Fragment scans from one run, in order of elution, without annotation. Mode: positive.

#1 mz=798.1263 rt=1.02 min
133.074,0.036 160.076,1.000 161.050,0.050 161.080,0.170 177.100,0.200 288.124,0.038 408.172,0.047 622.033,0.142

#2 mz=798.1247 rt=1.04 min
142.062,0.042 155.072,0.038 160.076,1.000 161.079,0.138 162.077,0.066 162.193,0.034 177.099,0.180 181.080,0.041 210.051,0.033 622.026,0.075 623.034,0.043

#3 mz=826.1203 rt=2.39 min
145.051,0.047 179.067,0.040 187.074,0.041 188.071,0.534 189.031,0.121 189.072,0.113 204.090,0.039 205.097,0.285 206.097,0.063 325.115,0.042 328.142,0.039 377.063,0.040 378.176,0.050 405.143,0.052 533.702,0.043 590.221,0.039 622.028,1.000 623.029,0.182 624.031,0.054

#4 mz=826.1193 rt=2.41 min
117.056,0.028 146.061,0.025 188.070,0.614 189.076,0.064 190.081,0.029 199.106,0.031 201.122,0.026 205.097,0.195 206.098,0.029 221.072,0.025 240.091,0.030 255.128,0.026 314.130,0.028 344.132,0.033 622.030,1.000 623.031,0.185 623.076,0.051 624.039,0.036

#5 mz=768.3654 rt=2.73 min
188.093,0.066 206.101,0.122 221.111,0.094 235.097,0.113 236.103,0.069 248.113,0.092 254.107,0.072 278.120,0.082 299.126,0.065 308.150,0.065 359.186,0.105 442.233,0.090 458.209,0.084 460.240,0.067 478.255,1.000 479.250,0.122 490.228,0.093 494.225,0.083 508.240,0.105 526.248,0.978 527.259,0.208 528.255,0.104

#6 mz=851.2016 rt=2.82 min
162.054,0.010 208.059,0.149 209.063,0.023 230.042,1.000 231.044,0.120 437.094,0.036 438.087,0.011 453.058,0.023 471.074,0.017

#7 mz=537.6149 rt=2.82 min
115.085,0.023 162.054,0.282 163.053,0.026 184.109,0.022 190.052,0.143 191.054,0.032 208.060,1.000 209.061,0.100 210.066,0.027 212.103,0.021 215.138,0.021 282.026,0.091 294.219,0.053 305.036,0.024 453.058,0.480 454.063,0.132 455.071,0.041 456.245,0.025 457.043,0.035 457.250,0.022 471.067,0.159 472.080,0.038

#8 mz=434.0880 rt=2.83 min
162.054,0.270 163.058,0.027 190.048,0.103 191.051,0.019 208.059,0.265 209.063,0.042 230.041,1.000 246.009,0.019 264.014,0.023 282.026,0.100 283.032,0.013 300.035,0.011

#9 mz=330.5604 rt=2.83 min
84.082,0.161 130.086,0.149 131.092,0.038 162.055,1.000 163.062,0.067 190.044,0.042 200.003,0.039 202.016,0.086 208.054,0.078 220.027,0.061 224.023,0.045 236.024,0.046 238.037,0.137 246.006,0.220 254.030,0.041 256.049,0.100 264.016,0.207 268.188,0.098 269.196,0.075 282.027,0.614 283.027,0.120 300.038,0.052

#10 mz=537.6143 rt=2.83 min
116.071,0.022 162.053,0.417 163.060,0.068 187.138,0.024 190.049,0.313 191.050,0.047 208.060,1.000 209.066,0.093 215.135,0.040 246.006,0.019 264.013,0.020 282.026,0.161 294.218,0.025 440.254,0.044 441.265,0.028 452.985,0.019 453.060,0.729 454.061,0.203 455.062,0.033 457.060,0.032 471.070,0.134 472.063,0.021

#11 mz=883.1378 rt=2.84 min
147.111,0.026 162.052,0.036 208.060,0.218 209.063,0.052 378.024,0.041 392.009,0.079 393.015,0.025 394.030,0.027 396.041,0.089 422.038,0.029 423.028,0.023 424.035,0.136 425.039,0.071 426.058,0.026 442.038,0.022 443.036,0.023 451.021,0.029 467.046,0.059 468.029,0.301 469.033,1.000 470.037,0.238 471.035,0.083

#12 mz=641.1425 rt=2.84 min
162.054,0.234 163.059,0.032 190.049,0.181 191.055,0.015 208.060,1.000 209.062,0.136 210.070,0.025 225.068,0.013 230.041,0.723 231.046,0.033 231.090,0.013 253.126,0.013 433.278,0.013 437.092,0.025 452.977,0.018 453.061,0.540 454.060,0.093 455.064,0.021 457.053,0.015 471.071,0.113 472.075,0.038 494.089,0.013

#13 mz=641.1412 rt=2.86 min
162.053,0.096 163.060,0.034 190.049,0.173 191.053,0.028 208.060,1.000 209.062,0.090 210.060,0.035 225.072,0.031 229.975,0.012 230.042,0.396 231.047,0.021 231.093,0.013 435.229,0.012 437.078,0.011 440.254,0.020 441.177,0.012 453.061,0.464 454.018,0.013 454.063,0.104 455.062,0.029 471.069,0.089 472.072,0.021

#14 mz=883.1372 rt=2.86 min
190.051,0.035 208.061,0.180 209.063,0.031 227.133,0.018 230.037,0.029 262.152,0.021 378.030,0.048 379.027,0.029 392.018,0.020 396.044,0.075 397.037,0.039 423.022,0.032 424.036,0.157 425.041,0.040 467.036,0.042 468.024,0.356 468.962,0.021 469.033,1.000 470.033,0.230 471.043,0.111 473.032,0.021 675.088,0.021

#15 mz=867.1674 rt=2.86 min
115.046,0.025 162.053,0.065 187.105,0.026 190.046,0.058 208.060,0.466 209.063,0.122 230.042,0.065 245.185,0.031 441.719,0.029 452.987,0.038 453.061,1.000 453.235,0.031 454.062,0.242 455.076,0.032 457.055,0.034 471.067,0.149 472.080,0.049 495.305,0.034 496.273,0.044 583.269,0.030 693.359,0.030 702.392,0.042

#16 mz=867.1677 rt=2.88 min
131.115,0.046 136.837,0.054 147.116,0.052 162.055,0.074 175.089,0.052 182.054,0.064 208.062,0.250 209.065,0.102 241.117,0.074 271.100,0.058 279.151,0.045 330.166,0.052 364.712,0.064 453.063,1.000 454.064,0.309 456.076,0.064 465.735,0.046 469.037,0.058 471.075,0.192 485.255,0.055 535.130,0.052 577.212,0.055

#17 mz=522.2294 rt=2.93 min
147.045,0.416 147.108,0.093 155.115,0.137 176.108,0.198 177.111,0.085 206.116,1.000 207.119,0.157 211.107,0.088 213.127,0.101 217.154,0.076 223.140,0.165 253.079,0.093 274.192,0.106 277.190,0.467 278.193,0.089 294.218,0.956 303.174,0.098 319.207,0.090 320.201,0.126 406.205,0.089 440.251,0.635 441.256,0.192

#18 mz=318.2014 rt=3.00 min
102.088,0.158 111.054,0.141 120.044,0.100 132.043,0.218 134.059,0.134 140.080,0.118 146.054,0.149 150.056,0.269 151.061,0.336 152.065,0.133 176.077,0.102 187.085,0.129 202.097,0.198 203.084,0.106 230.090,0.124 231.076,1.000 233.141,0.151 257.102,0.137 259.119,0.528 277.127,0.774 284.117,0.238 302.122,0.132

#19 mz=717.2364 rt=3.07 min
102.058,0.056 136.074,0.056 173.092,0.068 175.117,0.074 177.059,0.087 184.075,0.059 187.146,0.081 189.095,0.063 217.123,0.057 229.155,0.060 258.144,0.056 260.191,0.059 318.070,0.059 330.119,0.143 348.128,0.069 359.207,0.070 368.082,0.097 370.113,1.000 371.114,0.130 412.143,0.061 427.109,0.055 559.317,0.063

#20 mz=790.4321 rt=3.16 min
192.065,0.078 193.131,0.027 204.082,0.075 214.047,1.000 215.053,0.149 216.052,0.062 301.163,0.044 332.151,0.029 340.230,0.029 352.136,0.028 357.165,0.042 393.213,0.028 405.103,0.199 406.102,0.095 407.095,0.027 413.215,0.033 414.219,0.038 516.215,0.027 640.378,0.127 713.358,0.053 714.368,0.041 768.426,0.041

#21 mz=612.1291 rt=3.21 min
110.073,0.060 144.069,0.082 146.062,0.146 174.056,0.073 182.083,0.079 187.125,0.082 197.131,0.053 199.185,0.054 213.091,0.050 230.014,0.178 244.139,0.055 248.019,0.179 256.164,0.050 263.104,0.050 266.035,1.000 267.038,0.089 284.041,0.156 313.112,0.058 355.167,0.060 421.071,0.907 422.081,0.231 439.080,0.105

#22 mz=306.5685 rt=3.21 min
110.073,0.036 111.074,0.035 123.079,0.038 132.044,0.047 146.060,1.000 147.063,0.066 174.056,0.069 175.119,0.074 180.099,0.035 184.002,0.064 186.017,0.037 187.027,0.040 202.015,0.042 204.030,0.057 219.019,0.046 220.026,0.134 222.044,0.085 230.011,0.110 238.039,0.219 239.039,0.034 248.021,0.130 266.033,0.495

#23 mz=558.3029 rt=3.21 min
100.072,0.161 171.145,0.179 174.056,0.217 183.078,0.141 192.061,0.242 200.101,0.246 214.046,0.144 215.106,0.091 216.100,0.090 216.137,0.130 230.111,0.193 249.123,0.112 286.136,0.093 323.082,0.091 368.138,0.217 369.167,0.106 537.303,0.325 538.321,0.185 555.239,0.091 555.319,1.000 556.255,0.109 556.323,0.844

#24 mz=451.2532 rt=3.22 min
84.083,0.124 86.095,0.216 120.079,0.104 129.067,0.112 129.097,0.144 146.061,0.122 147.077,0.115 147.113,0.133 157.132,1.000 158.133,0.149 185.128,0.358 192.065,0.153 216.144,0.108 240.099,0.351 240.132,0.146 243.135,0.133 258.104,0.172 258.145,0.162 276.153,0.187 311.129,0.262 329.144,0.354 389.237,0.139

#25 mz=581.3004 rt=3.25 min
185.054,0.106 191.117,0.101 202.080,0.675 217.133,0.114 219.110,0.091 229.097,0.087 229.124,0.088 235.174,0.110 254.187,0.084 256.096,0.088 261.154,0.101 272.160,0.138 273.117,1.000 274.122,0.157 279.137,0.095 299.168,0.150 333.154,0.114 375.166,0.205 420.183,0.132 426.737,0.084 457.278,0.178 558.344,0.086

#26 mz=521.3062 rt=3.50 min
86.096,0.114 157.096,0.338 157.133,0.653 159.079,0.153 169.133,0.550 175.117,0.122 185.090,0.268 185.129,1.000 186.132,0.124 187.143,0.113 197.128,0.320 204.104,0.231 227.142,0.132 266.149,0.195 272.162,0.249 284.161,0.137 294.216,0.240 298.174,0.167 360.198,0.159 385.731,0.121 440.254,0.236 473.287,0.292

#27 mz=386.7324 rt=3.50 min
129.072,0.061 129.102,0.068 130.044,0.062 136.076,0.135 142.084,0.214 143.117,0.079 148.118,0.069 157.135,0.070 169.092,0.081 187.106,1.000 187.144,0.061 188.108,0.143 191.082,0.089 193.097,0.086 215.105,0.067 228.133,0.109 242.147,0.065 260.196,0.136 299.173,0.069 317.219,0.117 328.201,0.066 385.214,0.093

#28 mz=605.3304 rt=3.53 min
120.079,0.156 136.077,0.270 147.078,0.124 180.104,0.182 187.104,0.117 187.144,0.332 206.113,0.554 207.118,0.167 215.140,0.284 216.131,0.127 217.133,0.126 227.097,0.139 236.116,0.237 244.129,1.000 245.130,0.294 277.189,0.190 313.177,0.141 384.227,0.128 385.237,0.119 454.272,0.162 520.280,0.207 521.306,0.121

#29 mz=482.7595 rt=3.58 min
86.097,0.112 136.075,0.044 158.084,0.040 173.090,0.042 173.126,0.043 175.117,0.125 176.097,0.046 185.096,0.045 187.144,1.000 188.149,0.101 199.179,0.060 211.144,0.060 213.085,0.067 215.138,0.669 216.141,0.054 223.107,0.067 227.176,0.047 273.138,0.074 289.174,0.049 319.145,0.054 425.211,0.170 480.279,0.047

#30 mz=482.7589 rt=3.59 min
86.098,0.178 123.079,0.033 136.077,0.075 143.119,0.034 156.075,0.080 158.092,0.031 159.092,0.036 175.118,0.131 185.092,0.033 187.144,1.000 188.147,0.165 213.089,0.060 215.137,0.639 216.142,0.090 223.108,0.047 273.135,0.090 285.114,0.038 300.120,0.045 328.191,0.036 338.179,0.031 425.214,0.184 426.217,0.064

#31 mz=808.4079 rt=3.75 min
184.066,0.079 187.144,0.144 211.145,0.074 213.081,0.313 215.137,0.370 263.138,0.156 269.109,0.173 300.113,0.261 303.169,0.076 304.175,0.080 310.023,0.097 328.225,0.072 406.238,0.087 414.195,0.076 459.258,0.079 463.186,0.164 481.187,1.000 482.195,0.449 483.203,0.078 542.352,0.081 594.282,0.087 808.403,0.177

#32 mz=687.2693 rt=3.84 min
120.080,0.114 166.085,0.087 177.053,0.083 205.093,0.096 215.137,0.170 257.129,0.089 263.132,0.166 299.139,0.099 303.170,0.200 343.127,0.084 343.167,0.471 344.169,0.111 395.147,0.094 464.222,0.340 465.222,0.172 466.227,0.144 467.233,0.155 468.243,0.099 563.286,0.089 564.294,0.090 589.302,1.000 590.304,0.216

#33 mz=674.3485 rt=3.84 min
156.079,0.052 169.061,0.099 177.053,0.081 180.107,0.089 186.084,0.093 187.100,0.071 215.138,0.060 229.152,1.000 230.156,0.190 231.168,0.059 267.169,0.196 293.146,0.094 303.165,0.080 305.192,0.064 330.207,0.113 331.171,0.052 331.204,0.077 398.231,0.051 443.214,0.304 444.211,0.054 672.319,0.051 674.354,0.108

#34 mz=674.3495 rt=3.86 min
169.062,0.072 171.110,0.065 180.099,0.093 186.086,0.090 187.111,0.074 201.127,0.076 229.119,0.126 229.153,1.000 230.156,0.094 267.171,0.073 324.217,0.124 330.199,0.101 331.164,0.076 331.197,0.073 351.159,0.095 439.176,0.065 443.225,0.117 449.179,0.068 529.269,0.070 672.308,0.077 672.351,0.123 674.340,0.099

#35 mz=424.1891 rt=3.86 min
109.061,0.053 109.102,0.039 110.076,0.071 120.078,0.070 124.074,0.183 129.072,0.044 132.078,0.097 136.079,0.038 138.088,0.045 146.059,0.043 149.065,0.051 154.085,0.040 172.077,0.041 175.119,0.082 177.058,0.042 180.034,0.051 180.101,1.000 181.107,0.151 204.085,0.039 223.117,0.042 267.077,0.039 364.079,0.089

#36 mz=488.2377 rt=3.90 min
86.100,0.065 108.044,0.198 109.047,0.058 109.105,0.065 110.070,0.110 120.078,0.097 122.060,0.194 126.054,0.150 136.058,0.057 138.054,0.517 139.059,0.070 148.037,0.117 157.084,0.081 166.049,1.000 170.117,0.117 209.128,0.057 233.137,0.080 251.138,0.097 279.133,0.057 295.160,0.117 322.214,0.057 488.244,0.081

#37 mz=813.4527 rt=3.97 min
175.116,0.196 212.105,0.117 213.109,0.097 242.112,1.000 243.117,0.101 313.149,0.992 314.151,0.214 411.250,0.149 469.201,0.090 489.263,0.127 572.309,0.092 575.322,0.580 576.333,0.149 589.297,0.203 592.300,0.256 593.317,0.131 610.321,0.223 703.381,0.169 704.384,0.100 723.401,0.257 804.446,0.093 810.880,0.101

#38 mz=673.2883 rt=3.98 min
120.087,0.025 132.080,0.016 136.064,0.014 263.141,0.026 303.170,0.015 343.163,0.353 344.172,1.000 345.135,0.017 345.175,0.177 346.174,0.025 369.107,0.014 383.136,0.026 466.236,0.019 468.245,0.064 469.255,0.302 470.258,0.061 471.260,0.016 548.205,0.333 549.213,0.095 550.205,0.034 655.308,0.017 673.290,0.840

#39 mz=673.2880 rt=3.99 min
120.081,0.013 126.092,0.012 136.075,0.012 180.101,0.015 187.106,0.017 229.148,0.015 260.205,0.013 325.149,0.012 326.162,0.014 343.163,0.356 344.171,1.000 345.176,0.212 346.175,0.046 381.115,0.039 468.249,0.038 469.256,0.246 470.261,0.067 548.117,0.013 548.205,0.225 549.207,0.061 550.204,0.046 673.289,0.726

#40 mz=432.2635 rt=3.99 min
86.096,0.197 130.084,0.161 136.075,1.000 137.078,0.085 147.111,0.414 185.164,0.105 187.104,0.229 188.113,0.077 213.159,0.160 215.102,0.357 216.105,0.161 233.089,0.087 249.159,0.227 260.198,0.395 279.096,0.248 280.102,0.075 328.187,0.163 350.173,0.071 373.280,0.156 378.164,0.225 379.167,0.108 415.312,0.112

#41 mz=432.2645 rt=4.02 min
86.096,0.191 120.078,0.087 136.074,1.000 137.079,0.188 147.111,0.314 157.094,0.107 175.089,0.083 187.108,0.217 190.088,0.083 199.176,0.093 213.158,0.085 215.101,0.443 227.174,0.080 249.159,0.271 260.197,0.295 279.094,0.386 328.184,0.300 350.163,0.098 373.276,0.115 378.164,0.376 379.168,0.079 392.179,0.115

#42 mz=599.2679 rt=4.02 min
120.079,0.160 126.022,0.309 136.038,1.000 159.117,0.178 170.114,0.134 185.128,0.138 208.058,0.174 221.130,0.161 227.142,0.344 228.148,0.140 234.072,0.132 265.154,0.262 295.162,0.185 319.244,0.250 335.232,0.195 336.237,0.168 337.254,0.246 338.256,0.219 345.203,0.137 462.264,0.412 463.270,0.358 479.272,0.153

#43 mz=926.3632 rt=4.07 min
295.093,0.025 319.236,0.015 337.249,0.097 338.253,0.027 352.155,0.014 462.266,1.000 463.269,0.312 464.266,0.095 478.260,0.044 479.268,0.017 480.276,0.676 481.279,0.221 482.270,0.056 483.274,0.015 496.280,0.017 498.287,0.695 499.291,0.181 500.289,0.056 514.286,0.016 516.302,0.042 596.255,0.050 597.261,0.017

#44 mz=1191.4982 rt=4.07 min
462.265,0.418 463.268,0.258 464.274,0.060 480.274,0.436 481.277,0.234 498.230,0.070 498.285,1.000 499.293,0.478 516.298,0.179 517.297,0.131 520.274,0.061 1013.564,0.111 1014.600,0.124 1031.587,0.157 1032.596,0.090 1033.594,0.071 1093.549,0.079 1094.543,0.122 1096.548,0.066 1111.538,0.268 1112.548,0.179 1113.584,0.064

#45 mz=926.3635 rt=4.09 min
295.095,0.027 319.240,0.021 337.252,0.111 338.256,0.023 462.266,1.000 463.270,0.283 464.265,0.088 465.271,0.024 478.265,0.020 480.276,0.564 481.230,0.022 481.279,0.165 482.277,0.047 497.262,0.018 498.224,0.022 498.286,0.462 499.296,0.128 500.277,0.024 516.288,0.045 521.270,0.021 596.261,0.056 922.011,0.024

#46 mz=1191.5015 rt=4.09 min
272.160,0.064 462.220,0.056 462.268,0.311 463.262,0.086 480.275,0.750 481.276,0.149 498.288,1.000 499.295,0.219 500.281,0.066 516.299,0.187 517.300,0.105 996.583,0.066 1013.573,0.224 1014.588,0.175 1015.590,0.107 1031.579,0.192 1032.588,0.111 1093.546,0.060 1094.517,0.058 1111.546,0.266 1112.554,0.106 1113.528,0.105

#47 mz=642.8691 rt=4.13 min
136.075,0.298 184.108,0.236 195.077,0.268 199.107,0.152 212.100,1.000 213.106,0.170 215.135,0.158 272.174,0.151 294.180,0.177 295.141,0.747 296.124,0.246 312.184,0.229 313.152,0.516 314.145,0.169 390.215,0.166 408.223,0.669 409.215,0.354 426.231,0.368 542.252,0.227 543.256,0.159 572.265,0.201 589.294,0.168

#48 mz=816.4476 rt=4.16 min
166.051,0.079 185.080,0.077 229.152,1.000 230.157,0.172 263.136,0.092 268.207,0.090 293.104,0.233 337.260,0.099 390.159,0.117 392.187,0.274 425.278,0.526 426.273,0.081 462.268,0.254 463.260,0.101 480.264,0.086 490.241,0.083 538.242,0.101 560.312,0.085 588.296,0.276 589.300,0.134 618.221,0.084 816.442,0.073

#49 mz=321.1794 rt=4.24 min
79.056,0.056 91.052,0.070 108.080,0.089 110.071,0.039 136.074,0.157 137.073,0.049 148.078,0.054 150.090,0.077 168.099,0.052 196.089,0.043 218.095,0.077 232.092,0.041 242.087,0.042 243.092,0.215 244.091,0.090 256.101,0.254 257.106,1.000 258.087,0.042 258.113,0.149 259.116,0.085 285.104,0.084 303.113,0.071

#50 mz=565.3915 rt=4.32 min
115.086,0.117 135.081,0.133 158.091,0.111 159.080,0.109 162.052,0.101 163.056,0.090 163.120,0.090 173.120,0.107 175.118,0.113 185.092,0.089 193.098,0.097 203.114,0.097 206.116,0.193 275.178,0.154 277.160,0.116 277.183,0.109 337.247,0.095 426.144,0.107 487.343,0.114 562.318,0.132 563.351,0.235 565.390,1.000

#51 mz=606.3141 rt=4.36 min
116.074,0.143 120.082,0.188 177.055,0.116 202.106,0.164 206.114,1.000 222.102,0.111 233.167,0.116 263.137,0.359 277.189,0.629 278.182,0.168 281.145,0.117 295.164,0.224 297.179,0.276 315.165,0.119 359.160,0.530 360.163,0.182 424.255,0.434 441.232,0.121 442.268,0.252 443.275,0.212 458.261,0.111 464.203,0.111

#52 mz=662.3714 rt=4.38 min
120.078,0.080 146.094,0.120 147.109,0.102 209.077,0.084 229.148,0.126 259.172,0.147 267.177,0.080 283.143,0.091 287.170,0.184 293.147,1.000 294.160,0.086 299.144,0.082 321.139,0.121 389.184,0.083 406.230,0.158 407.238,0.119 408.193,0.116 434.225,0.338 435.236,0.081 547.296,0.128 548.317,0.152 627.359,0.090

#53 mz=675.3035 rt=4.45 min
116.070,0.051 120.082,0.035 126.091,0.035 177.053,0.031 180.100,0.916 181.100,0.107 199.177,0.031 219.133,0.035 227.102,0.034 247.129,0.036 247.164,0.032 263.142,0.048 304.158,0.043 305.185,0.048 324.108,0.032 343.162,0.031 383.032,0.046 383.125,1.000 384.126,0.149 470.270,0.077 471.266,0.054 675.309,0.050

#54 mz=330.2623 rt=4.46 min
105.035,0.081 105.068,0.062 125.095,0.044 135.115,0.046 162.135,0.042 166.071,0.046 181.090,0.047 183.111,0.049 185.097,0.043 194.151,0.046 209.094,0.051 211.042,0.058 211.073,1.000 211.122,0.043 212.079,0.293 213.079,0.121 225.090,0.056 235.023,0.064 243.134,0.046 253.086,0.276 254.094,0.044 271.092,0.128

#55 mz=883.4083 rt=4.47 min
250.134,0.045 267.167,0.077 268.169,0.021 315.131,0.070 316.133,0.035 323.089,0.401 324.093,0.113 347.154,0.022 421.175,0.025 422.154,0.047 423.158,0.030 439.182,0.254 440.186,0.064 493.195,0.076 494.191,0.031 589.252,0.160 590.255,0.047 617.245,1.000 618.249,0.376 619.247,0.070 620.254,0.021 883.414,0.053

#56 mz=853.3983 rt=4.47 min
298.110,0.158 315.132,0.303 323.089,0.808 324.091,0.155 335.229,0.154 353.245,0.378 354.250,0.185 371.255,0.916 372.258,0.269 389.265,0.345 390.271,0.255 422.157,0.258 439.183,0.490 440.187,0.231 463.178,0.144 559.242,0.186 587.238,1.000 588.241,0.352 589.250,0.275 617.247,0.920 618.254,0.409 853.406,0.180

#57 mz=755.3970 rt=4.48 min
119.085,0.042 207.145,0.038 245.157,0.048 253.082,0.059 271.098,0.064 287.194,0.042 311.194,0.047 313.109,0.036 317.227,0.063 335.232,0.130 336.235,0.067 353.211,0.053 353.246,0.888 354.249,0.151 371.258,1.000 372.259,0.313 378.139,0.042 378.168,0.042 387.243,0.038 389.263,0.167 390.265,0.084 427.252,0.037

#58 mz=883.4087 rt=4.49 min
137.056,0.033 250.143,0.060 267.171,0.061 298.105,0.035 315.133,0.089 323.089,0.484 324.093,0.146 347.153,0.035 421.177,0.030 422.156,0.114 439.182,0.355 440.184,0.071 493.196,0.112 589.250,0.201 590.253,0.070 615.230,0.097 616.229,0.043 617.247,1.000 618.177,0.027 618.251,0.380 619.253,0.072 883.414,0.065

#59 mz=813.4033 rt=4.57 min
120.080,0.053 180.101,0.044 201.121,0.051 219.149,0.055 220.129,0.242 221.137,0.053 237.157,1.000 238.160,0.168 341.102,0.054 429.201,0.067 455.229,0.040 526.297,0.033 577.253,0.106 578.250,0.037 591.292,0.035 592.310,0.034 647.348,0.049 648.323,0.151 665.350,0.074 666.367,0.044 673.369,0.035 813.398,0.375

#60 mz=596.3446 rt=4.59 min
271.142,0.017 285.157,0.019 343.162,0.419 344.169,1.000 345.173,0.402 346.176,0.061 468.246,0.130 469.251,0.131 470.260,0.161 471.265,0.038 593.328,0.105 594.333,0.094 596.347,0.014

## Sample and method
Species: Mus musculus
Mass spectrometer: maXis
Study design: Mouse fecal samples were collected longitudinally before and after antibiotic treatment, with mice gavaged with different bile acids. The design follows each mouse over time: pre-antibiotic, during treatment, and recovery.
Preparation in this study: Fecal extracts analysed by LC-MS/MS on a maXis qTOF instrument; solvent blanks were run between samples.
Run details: method: maXis qTOF, LC-MS/MS; time: before antibiotics; material: feces; treatment: antibiotics (ampicillin, vancomycin, neomycin, metronidazole) and bile acid gavage
Project: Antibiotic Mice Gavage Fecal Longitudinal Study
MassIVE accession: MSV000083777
